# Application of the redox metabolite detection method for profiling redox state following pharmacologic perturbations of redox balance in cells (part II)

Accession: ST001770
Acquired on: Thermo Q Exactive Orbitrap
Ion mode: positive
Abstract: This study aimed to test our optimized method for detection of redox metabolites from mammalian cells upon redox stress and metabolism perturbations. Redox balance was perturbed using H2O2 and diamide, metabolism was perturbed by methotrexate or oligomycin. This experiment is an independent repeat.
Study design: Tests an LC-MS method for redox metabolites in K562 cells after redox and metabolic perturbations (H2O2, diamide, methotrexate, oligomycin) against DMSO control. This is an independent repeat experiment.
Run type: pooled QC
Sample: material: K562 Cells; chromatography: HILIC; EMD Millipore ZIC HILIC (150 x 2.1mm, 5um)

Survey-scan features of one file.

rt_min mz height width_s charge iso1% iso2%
16.34 191.127 3.8e4 33 - - -
16.34 236.112 3.5e4 37 - - -
16.34 193.158 3.2e4 39 - - -
16.34 162.099 2.6e4 9 - - -
16.37 684.200 4.0e4 66 - - -
16.37 101.060 3.9e4 92 - - -
16.37 185.153 3.1e4 15 - - -
16.41 193.143 4.2e4 79 - - -
16.41 260.879 3.5e4 72 - - -
16.41 144.174 3.2e4 18 - - -
16.41 156.138 2.7e4 22 - - -
16.45 209.153 4.8e4 85 - - -
16.45 130.933 4.5e4 219 - - -
16.45 157.122 4.1e4 123 - - -
16.45 221.016 3.3e4 145 - - -
16.45 709.790 3.1e4 9 - - -
16.45 285.182 3.1e4 18 - - -
16.45 256.263 2.9e4 18 - - -
16.45 238.143 2.9e4 37 - - -
16.45 139.075 2.8e4 20 - - -
16.45 109.101 2.7e4 18 - - -
16.45 148.060 2.6e4 28 - - -
16.45 274.056 2.6e4 26 - - -
16.45 227.200 2.6e4 9 - - -
16.45 209.164 2.6e4 15 - - -
16.48 146.159 4.7e4 11 - - -
16.48 219.989 3.7e4 28 - - -
16.48 213.094 3.3e4 22 - - -
16.48 344.227 2.9e4 11 - - -
16.48 532.383 2.8e4 11 - - -
16.48 121.101 2.7e4 15 - - -
16.48 115.075 2.6e4 18 - - -
16.52 195.974 7.5e4 223 - - -
16.52 117.091 4.6e4 105 - - -
16.52 200.164 4.1e4 48 - - -
16.52 300.201 3.6e4 28 - - -
16.52 362.897 3.6e4 28 - - -
16.52 550.216 3.4e4 37 - - -
16.52 224.164 3.4e4 59 - - -
16.52 257.967 3.1e4 70 - - -
